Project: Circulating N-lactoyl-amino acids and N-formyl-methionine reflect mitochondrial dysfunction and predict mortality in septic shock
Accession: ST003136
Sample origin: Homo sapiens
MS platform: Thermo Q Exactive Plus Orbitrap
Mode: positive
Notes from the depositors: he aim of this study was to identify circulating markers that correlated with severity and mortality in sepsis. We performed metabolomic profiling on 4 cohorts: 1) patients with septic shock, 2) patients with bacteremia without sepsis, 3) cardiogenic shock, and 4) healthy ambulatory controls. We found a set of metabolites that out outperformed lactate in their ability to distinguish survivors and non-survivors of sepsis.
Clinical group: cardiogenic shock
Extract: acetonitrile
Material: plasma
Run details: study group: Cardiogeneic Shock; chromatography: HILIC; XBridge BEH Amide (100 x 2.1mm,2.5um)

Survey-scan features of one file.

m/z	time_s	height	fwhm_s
478.196	294	8.3e4	15
176.092	294	8.1e4	5
478.216	294	6.1e4	33
144.065	294	5.3e4	7
103.050	294	4.6e4	7
97.076	294	4.4e4	7
89.079	294	4.2e4	5
398.033	295	7.3e5	6
316.136	295	6.4e5	7
322.156	295	5.1e5	7
294.154	295	4.0e5	7
300.174	295	3.7e5	7
108.011	295	2.7e5	7
188.128	295	2.6e5	5
545.029	295	2.3e5	5
251.036	295	2.3e5	5
295.000	295	2.3e5	7
441.996	295	2.0e5	7
397.079	295	1.9e5	7
85.028	295	1.8e5	5
167.048	295	1.5e5	6
127.021	295	1.4e5	6
163.978	295	1.4e5	6
187.071	295	1.3e5	6
795.058	295	1.3e5	5
591.251	295	1.3e5	6
567.010	295	1.2e5	5
99.066	295	9.7e4	27
198.073	295	9.4e4	6
332.110	295	9.2e4	6
132.065	295	9.2e4	9
120.102	295	7.0e4	9
89.071	295	6.7e4	14
127.019	295	6.4e4	5
146.092	295	5.4e4	7
171.076	296	1.0e6	12
381.105	296	3.8e5	7
463.978	296	1.6e5	7
145.133	296	1.5e5	9
286.107	296	7.6e4	13
141.065	297	2.9e5	4
244.111	297	2.7e5	7
184.091	297	1.4e5	9
202.143	297	8.9e4	7
332.956	297	7.2e4	7
84.081	298	1.1e6	4
182.048	298	6.3e5	6
131.089	298	6.1e5	5
321.201	298	5.3e5	6
608.312	298	3.7e5	6
100.112	298	2.7e5	8
185.960	298	2.6e5	12
242.079	298	2.5e5	5
347.217	298	2.1e5	6
86.032	298	1.9e5	6
136.021	298	1.7e5	85
105.068	298	1.4e5	7
180.102	298	1.1e5	7
350.049	298	1.0e5	7
97.040	298	9.4e4	34
205.121	300	1.1e6	7
174.112	300	6.5e5	12
410.257	300	6.3e5	5
145.049	300	6.0e5	7
104.992	300	2.6e5	8
277.158	300	2.5e5	7
206.136	300	1.8e5	7
143.118	300	9.2e4	11
416.212	300	9.0e4	6
482.170	300	7.4e4	8
246.094	301	8.7e5	6
116.064	301	7.2e5	8
252.115	301	6.4e5	7
95.060	301	6.1e5	7
230.152	301	4.7e5	6
167.031	301	4.4e5	8
174.050	301	3.8e5	5
116.063	301	3.8e5	7
188.176	301	3.6e5	21
508.149	301	3.0e5	6
146.081	301	2.7e5	9
152.068	301	2.4e5	4
163.047	301	1.8e5	5
307.064	301	1.4e5	7
76.076	301	1.0e5	9
85.040	301	9.8e4	44
126.091	301	7.8e4	21
199.180	301	6.6e4	13
251.136	302	9.6e5	6
233.063	302	7.9e5	8
197.090	302	6.2e5	6
116.077	302	5.5e5	7
116.083	302	3.4e5	8
231.134	302	1.4e5	13
142.086	302	1.2e5	19
530.131	302	9.7e4	7
208.094	303	6.7e5	5
166.083	303	5.8e5	5
211.069	303	4.9e5	7
195.074	303	4.5e5	6
